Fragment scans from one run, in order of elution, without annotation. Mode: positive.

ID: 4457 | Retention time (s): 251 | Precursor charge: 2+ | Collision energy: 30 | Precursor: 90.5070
pk 44.049 1000

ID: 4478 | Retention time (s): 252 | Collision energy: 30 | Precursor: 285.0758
pk 270.052 17
pk 285.076 1000

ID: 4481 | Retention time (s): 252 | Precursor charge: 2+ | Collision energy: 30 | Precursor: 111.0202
pk 69.994 54
pk 78.999 575
pk 83.997 104
pk 88.004 556
pk 89.002 56
pk 90.507 1000
pk 91.009 68
pk 91.505 104
pk 99.512 968
pk 100.014 72
pk 100.510 75
pk 111.020 539
pk 115.964 167
pk 133.975 121
pk 138.980 98

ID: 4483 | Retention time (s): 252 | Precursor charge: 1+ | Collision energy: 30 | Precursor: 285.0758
pk 64.617 101
pk 76.123 108
pk 77.442 107
pk 83.618 117
pk 127.691 115
pk 171.420 105
pk 271.056 470
pk 285.076 1000

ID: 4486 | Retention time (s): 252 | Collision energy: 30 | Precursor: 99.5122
pk 50.011 389
pk 58.029 781
pk 69.033 1000
pk 72.045 631
pk 83.012 540
pk 83.086 483

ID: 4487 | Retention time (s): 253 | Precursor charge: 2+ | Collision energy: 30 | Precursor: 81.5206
pk 42.034 170
pk 54.034 1000
pk 70.013 239
pk 72.722 147
pk 90.643 131
pk 136.115 150

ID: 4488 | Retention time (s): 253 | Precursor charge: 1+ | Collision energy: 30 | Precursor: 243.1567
pk 102.091 27
pk 226.141 24
pk 243.157 1000

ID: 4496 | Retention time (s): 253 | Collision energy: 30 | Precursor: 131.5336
pk 78.999 118
pk 86.096 1000
pk 88.004 243
pk 100.014 53
pk 111.020 691
pk 112.018 86

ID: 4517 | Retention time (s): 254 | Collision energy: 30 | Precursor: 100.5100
pk 59.060 1000

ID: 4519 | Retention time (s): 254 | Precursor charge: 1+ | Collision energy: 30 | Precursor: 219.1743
pk 203.143 71
pk 219.174 1000

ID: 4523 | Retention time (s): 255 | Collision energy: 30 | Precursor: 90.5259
pk 44.049 1000

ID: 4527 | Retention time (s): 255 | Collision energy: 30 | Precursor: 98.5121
pk 43.018 387
pk 56.965 556
pk 57.070 1000
pk 70.065 959
pk 71.049 551

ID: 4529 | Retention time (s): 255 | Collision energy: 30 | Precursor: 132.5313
pk 79.997 64
pk 86.096 1000
pk 87.100 56
pk 89.002 122
pk 91.009 48
pk 100.014 45
pk 112.018 297

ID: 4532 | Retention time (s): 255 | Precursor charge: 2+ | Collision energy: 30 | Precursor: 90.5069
pk 44.049 1000

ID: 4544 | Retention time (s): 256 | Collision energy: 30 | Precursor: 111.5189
pk 42.034 266
pk 69.994 78
pk 78.999 1000
pk 79.997 379
pk 83.997 204
pk 84.994 103
pk 88.004 896
pk 89.002 334
pk 91.009 94
pk 93.002 48
pk 97.010 43
pk 98.000 55
pk 98.998 42
pk 100.014 98

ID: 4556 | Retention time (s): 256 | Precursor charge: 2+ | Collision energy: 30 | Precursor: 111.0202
pk 69.994 72
pk 78.999 545
pk 79.997 51
pk 83.997 96
pk 88.004 484
pk 90.507 1000
pk 91.009 60
pk 91.505 82
pk 99.512 901
pk 100.014 55
pk 100.510 69
pk 111.020 519
pk 115.964 156
pk 133.975 109
pk 138.980 96

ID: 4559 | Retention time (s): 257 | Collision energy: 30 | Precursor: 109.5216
pk 42.034 157
pk 68.993 103
pk 77.001 53
pk 77.999 1000
pk 86.006 56
pk 87.004 795
pk 89.008 204
pk 98.014 127

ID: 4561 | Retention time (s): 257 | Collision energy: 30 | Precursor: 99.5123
pk 57.070 495
pk 58.029 1000
pk 69.034 839
pk 82.065 758
pk 83.086 591

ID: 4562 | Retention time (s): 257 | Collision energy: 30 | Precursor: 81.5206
pk 40.018 228
pk 40.905 172
pk 54.034 1000

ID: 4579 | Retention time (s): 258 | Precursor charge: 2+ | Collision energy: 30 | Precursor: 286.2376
pk 62.060 221
pk 72.081 54
pk 81.070 118
pk 88.076 46
pk 102.091 819
pk 103.095 42
pk 123.117 418
pk 145.050 131
pk 270.279 257
pk 286.238 166
pk 388.306 1000
pk 389.310 170
pk 510.416 168
pk 511.421 46

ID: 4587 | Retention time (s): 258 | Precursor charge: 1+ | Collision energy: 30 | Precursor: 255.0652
pk 199.075 10
pk 255.065 1000

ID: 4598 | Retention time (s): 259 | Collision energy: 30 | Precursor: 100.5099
pk 59.060 1000

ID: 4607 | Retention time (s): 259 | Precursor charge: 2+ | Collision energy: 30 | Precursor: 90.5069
pk 44.049 1000

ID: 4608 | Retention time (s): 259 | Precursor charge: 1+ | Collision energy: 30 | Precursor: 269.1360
pk 57.070 14
pk 197.115 24
pk 269.136 1000

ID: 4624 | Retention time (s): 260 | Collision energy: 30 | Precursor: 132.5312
pk 79.997 87
pk 86.096 1000
pk 87.100 58
pk 89.002 156
pk 91.009 44
pk 100.014 64
pk 101.011 44
pk 111.020 51
pk 112.018 374

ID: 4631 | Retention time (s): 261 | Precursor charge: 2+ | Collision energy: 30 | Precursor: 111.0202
pk 69.994 71
pk 78.999 554
pk 79.997 45
pk 83.997 109
pk 88.004 456
pk 89.002 48
pk 90.507 1000
pk 91.009 59
pk 91.505 88
pk 99.512 873
pk 100.014 50
pk 100.510 84
pk 111.020 528
pk 115.964 156
pk 133.975 111
pk 138.980 97

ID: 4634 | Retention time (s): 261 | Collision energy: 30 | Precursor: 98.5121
pk 42.008 295
pk 42.922 294
pk 44.011 306
pk 57.070 780
pk 70.065 1000
pk 73.067 293
pk 81.045 433

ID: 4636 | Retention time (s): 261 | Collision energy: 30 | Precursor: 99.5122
pk 57.070 459
pk 58.029 1000
pk 69.033 856
pk 72.044 388
pk 82.065 401
pk 83.013 351

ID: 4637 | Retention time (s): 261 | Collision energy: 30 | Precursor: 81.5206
pk 40.018 224
pk 44.994 132
pk 54.034 1000
pk 69.026 154

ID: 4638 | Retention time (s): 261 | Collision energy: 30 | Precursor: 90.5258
pk 44.049 1000

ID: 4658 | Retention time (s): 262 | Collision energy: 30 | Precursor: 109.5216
pk 42.034 165
pk 68.993 89
pk 77.001 64
pk 77.999 1000
pk 82.997 47
pk 86.006 45
pk 87.004 822
pk 89.008 250
pk 98.014 134

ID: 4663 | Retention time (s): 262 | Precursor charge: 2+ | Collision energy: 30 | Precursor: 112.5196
pk 55.018 152
pk 70.991 50
pk 79.997 533
pk 80.995 76
pk 84.994 98
pk 89.002 557
pk 89.503 41
pk 90.001 63
pk 91.505 934
pk 92.006 96
pk 92.503 133
pk 100.510 1000
pk 101.011 108
pk 101.509 138
pk 112.519 78
pk 117.960 140
pk 135.970 115
pk 140.975 114

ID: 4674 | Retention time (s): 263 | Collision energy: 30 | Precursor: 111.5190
pk 42.034 279
pk 69.994 96
pk 70.991 46
pk 78.999 1000
pk 79.997 337
pk 83.997 256
pk 84.994 90
pk 88.004 805
pk 89.002 261
pk 91.009 84
pk 93.002 47
pk 97.010 55
pk 98.000 61
pk 100.014 86

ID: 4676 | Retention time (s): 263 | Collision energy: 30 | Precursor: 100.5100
pk 59.060 1000
pk 60.044 156

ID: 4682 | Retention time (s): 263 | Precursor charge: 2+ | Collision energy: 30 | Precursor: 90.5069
pk 44.049 1000
pk 72.081 43

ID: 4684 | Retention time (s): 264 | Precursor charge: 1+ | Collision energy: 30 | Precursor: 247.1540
pk 55.018 460
pk 59.049 800
pk 60.052 341
pk 76.108 299
pk 113.060 1000
pk 114.063 847
pk 124.087 995
pk 125.091 380
pk 220.097 804

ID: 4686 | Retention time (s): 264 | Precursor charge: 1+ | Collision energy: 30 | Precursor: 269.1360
pk 197.115 100
pk 269.136 1000

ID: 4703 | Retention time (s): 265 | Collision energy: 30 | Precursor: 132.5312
pk 79.997 98
pk 86.096 1000
pk 87.100 53
pk 89.002 177
pk 91.009 47
pk 100.014 63
pk 101.011 57
pk 111.020 62
pk 112.018 448

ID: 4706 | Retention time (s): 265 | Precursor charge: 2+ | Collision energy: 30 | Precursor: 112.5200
pk 70.991 51
pk 79.997 561
pk 80.498 49
pk 80.995 70
pk 84.994 88
pk 89.002 628
pk 89.503 64
pk 90.001 83
pk 91.505 1000
pk 92.006 108
pk 92.503 159
pk 100.510 973
pk 101.011 102
pk 101.509 153
pk 112.519 101
pk 117.960 166
pk 135.970 133
pk 140.975 110

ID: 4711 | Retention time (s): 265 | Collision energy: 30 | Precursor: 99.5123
pk 54.986 504
pk 58.029 1000
pk 69.033 747
pk 82.065 479

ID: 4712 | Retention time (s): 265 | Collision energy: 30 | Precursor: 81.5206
pk 42.034 254
pk 54.034 1000
pk 70.013 345

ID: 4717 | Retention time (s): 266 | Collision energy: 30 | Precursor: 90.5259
pk 44.049 1000
pk 72.081 41
pk 88.004 45

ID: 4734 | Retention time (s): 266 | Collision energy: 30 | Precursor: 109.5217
pk 42.034 165
pk 68.993 102
pk 77.001 65
pk 77.999 1000
pk 82.997 44
pk 86.006 57
pk 87.004 834
pk 89.008 291
pk 98.014 162

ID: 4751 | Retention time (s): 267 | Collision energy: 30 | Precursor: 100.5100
pk 59.060 1000
pk 60.044 124

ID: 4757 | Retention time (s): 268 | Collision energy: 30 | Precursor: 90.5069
pk 44.049 1000

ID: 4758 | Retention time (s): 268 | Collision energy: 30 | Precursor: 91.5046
pk 41.177 536
pk 45.053 1000
pk 84.087 463

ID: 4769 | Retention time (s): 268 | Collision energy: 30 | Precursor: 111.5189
pk 42.034 216
pk 69.994 88
pk 70.991 41
pk 78.999 1000
pk 79.997 361
pk 83.997 260
pk 84.995 77
pk 88.004 710
pk 89.002 296
pk 91.009 71
pk 93.002 45
pk 98.000 58
pk 100.014 80

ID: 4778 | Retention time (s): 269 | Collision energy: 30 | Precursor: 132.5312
pk 42.034 45
pk 79.997 124
pk 86.096 1000
pk 87.100 59
pk 89.002 197
pk 91.009 73
pk 92.006 52
pk 100.014 90
pk 101.011 61
pk 111.020 69
pk 112.018 582

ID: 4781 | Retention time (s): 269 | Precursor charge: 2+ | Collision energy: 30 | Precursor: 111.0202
pk 69.994 66
pk 78.999 558
pk 79.997 47
pk 83.997 128
pk 88.004 419
pk 90.507 1000
pk 91.009 64
pk 91.505 67
pk 99.512 799
pk 100.014 52
pk 100.510 59
pk 111.020 498
pk 115.964 151
pk 131.534 40
pk 133.975 98
pk 138.980 98

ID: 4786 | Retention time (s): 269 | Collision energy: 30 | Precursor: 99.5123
pk 58.029 935
pk 69.033 1000
pk 82.065 626

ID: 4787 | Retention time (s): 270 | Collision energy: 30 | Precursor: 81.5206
pk 53.038 192
pk 54.034 1000

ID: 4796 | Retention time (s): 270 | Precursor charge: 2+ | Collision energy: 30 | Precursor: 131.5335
pk 69.994 41
pk 78.999 126
pk 86.096 674
pk 88.004 212
pk 90.507 905
pk 91.009 49
pk 91.505 100
pk 99.512 947
pk 100.014 61
pk 100.510 111
pk 111.020 1000
pk 111.522 91
pk 112.018 114
pk 115.964 40
pk 131.533 79
pk 138.980 43

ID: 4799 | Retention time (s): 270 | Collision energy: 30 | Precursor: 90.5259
pk 44.049 1000

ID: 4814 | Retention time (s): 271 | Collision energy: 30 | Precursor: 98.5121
pk 43.018 368
pk 56.965 346
pk 70.065 1000
pk 71.049 520

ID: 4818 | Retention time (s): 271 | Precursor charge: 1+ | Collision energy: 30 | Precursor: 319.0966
pk 225.054 1000
pk 319.096 264

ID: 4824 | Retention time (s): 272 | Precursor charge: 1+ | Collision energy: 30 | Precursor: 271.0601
pk 184.804 12
pk 271.060 1000

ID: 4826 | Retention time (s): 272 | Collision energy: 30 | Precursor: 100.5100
pk 59.060 1000

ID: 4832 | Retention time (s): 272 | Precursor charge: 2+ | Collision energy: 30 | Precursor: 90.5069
pk 44.049 1000
pk 78.999 61
pk 88.004 51

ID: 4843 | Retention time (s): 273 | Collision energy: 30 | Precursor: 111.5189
pk 42.034 251
pk 69.994 95
pk 78.999 1000
pk 79.997 369
pk 83.997 258
pk 84.994 63
pk 88.004 700
pk 89.002 286
pk 91.009 91
pk 98.000 74
pk 100.014 84

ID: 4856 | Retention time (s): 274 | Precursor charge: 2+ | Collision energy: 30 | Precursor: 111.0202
pk 69.994 54
pk 78.999 493
pk 79.997 42
pk 83.997 126
pk 88.004 359
pk 90.507 1000
pk 91.009 66
pk 91.505 80
pk 99.512 753
pk 100.014 45
pk 100.510 71
pk 111.020 489
pk 115.964 155
pk 133.974 93
pk 138.980 83

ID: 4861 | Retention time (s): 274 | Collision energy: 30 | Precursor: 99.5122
pk 58.029 1000
pk 69.034 518

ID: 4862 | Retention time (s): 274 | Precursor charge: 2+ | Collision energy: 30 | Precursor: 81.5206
pk 54.034 1000

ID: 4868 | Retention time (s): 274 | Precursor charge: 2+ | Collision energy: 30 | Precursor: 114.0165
pk 68.050 271
pk 69.070 77
pk 72.990 76
pk 81.497 82
pk 81.995 402
pk 86.060 220
pk 90.001 131
pk 90.502 117
pk 91.001 677
pk 93.004 194
pk 93.503 860
pk 96.044 130
pk 101.508 160
pk 102.010 213
pk 102.509 1000
pk 114.017 964
pk 121.957 102
pk 139.967 83

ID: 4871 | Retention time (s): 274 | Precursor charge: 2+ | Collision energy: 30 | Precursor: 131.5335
pk 78.999 134
pk 86.096 535
pk 88.004 202
pk 90.507 913
pk 91.009 48
pk 91.505 100
pk 99.512 955
pk 100.014 61
pk 100.510 100
pk 111.020 1000
pk 111.522 94
pk 112.018 115
pk 115.964 43
pk 131.533 75
pk 138.980 45

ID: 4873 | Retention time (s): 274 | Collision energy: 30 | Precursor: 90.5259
pk 44.049 1000

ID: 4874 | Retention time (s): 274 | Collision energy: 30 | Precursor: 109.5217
pk 42.034 183
pk 68.993 87
pk 77.001 50
pk 77.999 1000
pk 86.006 47
pk 87.004 712
pk 89.008 364
pk 90.008 43
pk 98.014 175

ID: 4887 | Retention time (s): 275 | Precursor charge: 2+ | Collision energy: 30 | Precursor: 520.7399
pk 109.101 167
pk 129.055 699
pk 133.086 154
pk 175.149 152
pk 203.180 157
pk 264.268 715
pk 279.001 712
pk 291.002 264
pk 305.016 180
pk 365.039 468
pk 425.062 399
pk 629.335 925
pk 630.338 248
pk 647.346 257
pk 670.362 175
pk 691.335 1000
pk 692.340 292
pk 732.365 166

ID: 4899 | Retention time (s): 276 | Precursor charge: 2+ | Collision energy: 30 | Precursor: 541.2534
pk 129.054 408
pk 133.086 433
pk 248.753 163
pk 256.495 145
pk 279.001 356
pk 290.999 175
pk 302.980 200
pk 313.272 250
pk 365.040 307
pk 425.062 434
pk 426.142 160
pk 508.530 182
pk 629.340 392
pk 630.351 197
pk 691.331 1000
pk 692.340 354
pk 1050.621 183

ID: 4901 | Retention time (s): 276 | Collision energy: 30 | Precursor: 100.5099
pk 59.060 1000
pk 60.044 132

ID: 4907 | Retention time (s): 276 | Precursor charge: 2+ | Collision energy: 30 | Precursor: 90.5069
pk 44.050 1000

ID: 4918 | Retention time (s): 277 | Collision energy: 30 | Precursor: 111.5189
pk 42.034 263
pk 69.994 101
pk 78.999 1000
pk 79.997 354
pk 83.997 262
pk 84.995 116
pk 88.004 696
pk 89.002 256
pk 91.009 91
pk 93.002 49
pk 98.000 81
pk 100.014 83

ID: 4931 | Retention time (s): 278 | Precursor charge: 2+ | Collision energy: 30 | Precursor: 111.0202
pk 69.994 67
pk 78.999 494
pk 79.997 42
pk 83.997 131
pk 88.004 366
pk 90.507 1000
pk 91.009 57
pk 91.505 90
pk 99.512 772
pk 100.014 53
pk 100.510 71
pk 111.020 502
pk 115.964 144
pk 133.975 82
pk 138.980 95

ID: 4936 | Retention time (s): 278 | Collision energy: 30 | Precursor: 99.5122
pk 58.029 1000
pk 60.938 747
pk 69.033 967
pk 83.012 922

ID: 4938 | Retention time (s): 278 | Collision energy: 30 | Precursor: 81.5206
pk 40.018 306
pk 53.903 234
pk 54.034 1000
pk 70.013 431

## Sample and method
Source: Lacticaseibacillus casei
Mass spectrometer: Thermo Orbitrap Exploris 120
Material: bacterial cells
Time: 2 hours
Genotype: wild type
Medium: MRS
Dose: 1.5 mM
Treatment: hydrogen peroxide oxidative stress
Method: positive ion mode, reversed phase
Study: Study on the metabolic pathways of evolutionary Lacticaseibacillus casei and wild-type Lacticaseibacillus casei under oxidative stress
